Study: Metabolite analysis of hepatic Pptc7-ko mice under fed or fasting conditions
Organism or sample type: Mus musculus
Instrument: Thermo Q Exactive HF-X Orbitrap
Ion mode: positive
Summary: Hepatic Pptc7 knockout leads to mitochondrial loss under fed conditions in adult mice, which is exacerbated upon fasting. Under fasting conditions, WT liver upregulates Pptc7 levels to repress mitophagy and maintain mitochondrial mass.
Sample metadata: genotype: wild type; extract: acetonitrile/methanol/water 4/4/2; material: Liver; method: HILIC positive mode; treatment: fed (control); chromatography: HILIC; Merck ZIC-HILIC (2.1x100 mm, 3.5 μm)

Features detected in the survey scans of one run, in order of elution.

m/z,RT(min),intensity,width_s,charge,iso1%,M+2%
490.1899,10.60,3.1e5,3,-,-,-
337.0892,10.60,2.7e5,4,-,-,-
255.0838,10.60,2.6e5,5,-,-,-
157.0972,10.60,2.5e5,7,-,-,-
379.1215,10.61,1.9e6,3,1,12,9
127.0326,10.61,1.6e6,5,1,5,-
789.1672,10.61,5.6e5,4,-,-,-
305.1273,10.61,5.3e5,4,-,-,-
206.0851,10.61,5.1e5,5,-,-,-
230.3219,10.61,4.7e5,5,-,-,-
541.2055,10.61,4.2e5,3,-,-,-
229.8670,10.61,3.7e5,5,-,-,-
229.0879,10.62,3.4e6,4,2,18,-
347.1494,10.62,1.5e6,4,-,-,-
154.1338,10.62,9.4e5,4,-,-,-
303.1119,10.62,6.7e5,4,-,-,-
301.0963,10.62,6.5e5,4,-,-,-
159.0764,10.62,4.3e5,6,-,-,-
349.0995,10.62,3.9e5,3,-,-,-
95.0609,10.62,3.2e5,7,-,-,-
328.0903,10.62,3.1e5,4,-,-,-
162.0873,10.62,2.6e5,6,-,-,-
185.0982,10.62,2.4e5,3,-,-,-
166.0863,10.63,2.4e6,5,1,13,-
582.0611,10.63,2.0e6,4,1,14,-
269.1164,10.63,1.7e6,4,-,-,-
92.0170,10.63,1.3e6,4,-,-,-
274.1105,10.63,9.1e5,5,1,13,-
124.0871,10.63,8.8e5,22,-,-,-
119.0584,10.63,7.8e5,3,-,-,-
151.0536,10.63,5.2e5,4,-,-,-
101.0350,10.63,4.2e5,3,-,-,-
111.0267,10.63,3.4e5,4,-,-,-
275.1349,10.63,3.3e5,4,-,-,-
180.0874,10.63,2.9e5,4,-,-,-
76.0400,10.63,2.5e5,4,-,-,-
136.0618,10.64,2.7e6,4,1,6,-
349.1174,10.64,1.6e6,4,1,21,-
157.0608,10.64,1.3e6,9,-,-,-
224.1129,10.64,8.2e5,10,-,-,-
161.0919,10.64,7.5e5,4,-,-,-
107.0900,10.64,6.8e5,6,-,-,-
180.1230,10.64,6.6e5,6,-,-,-
188.0044,10.64,4.7e5,3,-,-,-
348.0704,10.64,4.3e5,4,-,-,-
376.1536,10.64,3.1e5,3,-,-,-
232.1543,10.64,3.0e5,9,-,-,-
100.0761,10.64,3.0e5,6,-,-,-
164.0917,10.65,1.5e6,4,1,9,-
344.0909,10.65,1.3e6,3,-,-,-
182.0846,10.65,1.3e6,3,-,-,-
227.1026,10.65,1.1e6,4,-,-,-
174.0873,10.65,8.5e5,4,-,-,-
291.1187,10.65,8.2e5,3,-,-,-
717.1082,10.65,6.8e5,2,1,25,-
247.0937,10.65,6.3e5,4,-,-,-
132.0658,10.65,5.4e5,7,-,-,-
273.1081,10.65,4.8e5,2,-,-,-
897.2159,10.65,4.8e5,3,-,-,-
215.1026,10.65,4.8e5,4,-,-,-
318.1660,10.65,4.7e5,3,-,-,-
130.0976,10.65,4.5e5,3,-,-,-
708.5118,10.65,4.4e5,4,-,-,-
277.1394,10.65,4.4e5,3,-,-,-
206.1024,10.65,4.1e5,8,-,-,-
266.1232,10.65,3.4e5,4,-,-,-
652.0526,10.65,3.1e5,2,-,-,-
114.0916,10.65,2.6e5,8,-,-,-
368.1119,10.65,2.5e5,3,-,-,-
630.0709,10.66,2.3e6,3,1,19,6
405.0093,10.66,1.8e6,3,1,11,-
234.1699,10.66,1.5e6,10,-,-,-
245.0832,10.66,1.1e6,6,-,-,-
74.0971,10.66,8.4e5,4,-,-,-
168.0654,10.66,7.3e5,4,-,-,-
175.1077,10.66,4.1e5,5,-,-,-
393.1687,10.66,2.7e5,3,-,-,-
115.0505,10.66,2.7e5,3,-,-,-
401.2141,10.66,2.5e5,7,-,-,-
144.0656,10.67,1.6e6,4,-,-,-
470.1438,10.67,1.5e6,5,-,-,-
422.0358,10.67,8.0e5,3,-,-,-
386.0682,10.67,7.8e5,5,-,-,-
126.0551,10.67,7.4e5,4,-,-,-
96.0449,10.67,6.6e5,4,-,-,-
225.0536,10.67,5.1e5,8,-,-,-
867.1619,10.67,4.9e5,3,-,-,-
535.1639,10.67,4.2e5,3,-,-,-
247.1657,10.67,4.2e5,5,-,-,-
625.1152,10.67,3.7e5,3,-,-,-
98.0605,10.67,3.4e5,3,-,-,-
559.0948,10.67,2.5e5,3,-,-,-
415.2115,10.67,2.4e5,4,-,-,-
937.1545,10.68,7.7e5,3,-,-,-
76.0219,10.68,4.9e5,2,-,-,-
322.0697,10.68,3.2e5,6,-,-,-
147.1917,10.69,3.0e6,4,-,-,-
308.4415,10.69,2.0e6,2,-,-,-
130.1459,10.69,1.4e6,4,-,-,-
754.1578,10.70,1.6e6,3,1,27,-
147.5138,10.70,1.1e6,5,-,-,-
146.6412,10.70,1.1e6,4,-,-,-
309.4179,10.70,1.1e6,4,-,-,-
306.7724,10.70,1.0e6,4,-,-,-
129.9531,10.70,9.3e5,7,-,-,-
190.1259,10.70,8.5e5,6,-,-,-
177.0327,10.70,6.6e5,5,-,-,-
340.0809,10.70,3.5e5,6,-,-,-
471.1470,10.70,3.1e5,4,-,-,-
712.0922,10.70,2.8e5,3,-,-,-
233.0589,10.70,2.9e6,5,1,7,-
306.0750,10.70,1.1e6,5,-,-,-
125.0712,10.70,6.4e5,7,-,-,-
142.0323,10.70,6.2e5,4,-,-,-
80.0501,10.70,5.2e5,8,-,-,-
129.6880,10.70,4.2e5,5,-,-,-
130.4136,10.70,4.1e5,6,-,-,-
290.0803,10.70,3.2e5,7,-,-,-
759.5728,10.70,2.6e5,7,-,-,-
162.0218,10.72,1.6e6,5,-,-,-
100.0220,10.72,1.4e6,5,-,-,-
131.0472,10.72,1.3e6,5,-,-,-
76.0221,10.72,1.0e6,4,-,-,-
291.0644,10.72,7.4e5,4,-,-,-
245.0591,10.72,5.7e5,5,-,-,-
116.0167,10.72,3.9e5,4,-,-,-
102.0554,10.73,2.1e6,6,-,-,-
637.1572,10.73,1.3e6,6,1,33,-
613.1592,10.73,6.9e5,5,1,28,-
653.1214,10.74,4.9e5,6,-,-,-
346.0467,10.75,1.6e6,7,1,15,-
218.1387,10.75,7.2e5,10,-,-,-
203.1390,10.75,4.2e5,7,-,-,-
492.1070,10.75,3.0e5,5,-,-,-
809.5227,10.76,1.1e6,8,1,65,15
659.1386,10.76,7.6e5,5,-,-,-
790.1040,10.76,4.8e5,3,-,-,-
295.1289,10.76,4.5e5,3,-,-,-
357.1654,10.76,3.6e5,2,-,-,-
310.1125,10.76,3.6e5,3,-,-,-
169.0583,10.77,3.1e6,4,-,-,-
74.0607,10.77,5.9e5,7,-,-,-
161.0922,10.77,2.7e5,5,-,-,-
189.1597,10.77,2.7e5,5,-,-,-
145.0610,10.77,2.6e5,4,-,-,-
230.1135,10.77,2.5e5,3,-,-,-
189.0870,10.78,2.0e6,4,-,-,-
190.1186,10.78,1.0e6,4,-,-,-
205.0819,10.78,9.2e5,3,-,-,-
275.1601,10.78,8.9e5,5,1,24,-
197.1033,10.78,8.7e5,5,-,-,-
255.0645,10.78,6.7e5,3,-,-,-
352.0547,10.78,5.8e5,5,-,-,-
269.1494,10.78,5.5e5,4,-,-,-
191.0402,10.78,4.2e5,4,-,-,-
185.0323,10.78,4.0e5,4,-,-,-
460.0876,10.78,4.0e5,4,-,-,-
327.1549,10.78,3.2e5,4,-,-,-
166.0534,10.78,3.2e5,10,-,-,-
791.5119,10.78,3.0e5,3,-,-,-
264.1805,10.78,2.9e5,4,-,-,-
431.2500,10.78,2.8e5,3,-,-,-
173.0920,10.78,2.7e5,11,-,-,-
241.0489,10.78,2.6e5,5,-,-,-
708.5111,10.78,2.5e5,5,-,-,-
133.0738,10.79,9.8e5,4,-,-,-
74.0971,10.79,9.6e5,5,-,-,-
224.1128,10.79,4.7e5,8,-,-,-
620.1002,10.79,3.5e5,4,-,-,-
473.2646,10.79,3.4e5,6,1,28,-
133.0607,10.80,9.0e5,2,-,-,-
120.1021,10.80,8.4e5,28,-,-,-
90.0919,10.80,6.1e5,8,-,-,-
104.9927,10.80,5.3e5,5,-,-,-
118.1229,10.80,4.6e5,8,-,-,-
381.1590,10.80,4.2e5,6,-,-,-
140.0682,10.80,2.8e5,7,-,-,-
167.0737,10.80,2.5e5,22,-,-,-
150.0946,10.81,1.7e6,9,-,-,-
721.5069,10.81,1.0e6,6,1,49,15
146.5256,10.81,5.7e5,4,-,-,-
145.6615,10.81,5.4e5,3,-,-,-
370.0979,10.81,4.7e5,4,-,-,-
177.0393,10.81,4.0e5,4,-,-,-
240.0952,10.81,3.4e5,3,-,-,-
233.1131,10.82,2.1e6,5,1,12,-
130.0610,10.82,1.9e6,3,-,-,-
128.0820,10.82,1.6e6,5,-,-,-
386.2171,10.82,1.4e6,5,1,21,-
218.1134,10.82,1.1e6,4,1,9,-
87.0446,10.82,8.4e5,4,-,-,-
224.0697,10.82,6.0e5,4,-,-,-
76.0399,10.82,5.4e5,2,-,-,-
111.0556,10.82,4.4e5,4,-,-,-
263.1713,10.82,4.1e5,4,-,-,-
808.5391,10.82,3.8e5,4,-,-,-
86.0606,10.83,2.3e6,4,-,-,-
314.1596,10.83,9.8e5,6,1,18,-
252.1077,10.83,3.1e5,14,-,-,-
319.1499,10.84,2.3e6,2,1,11,-
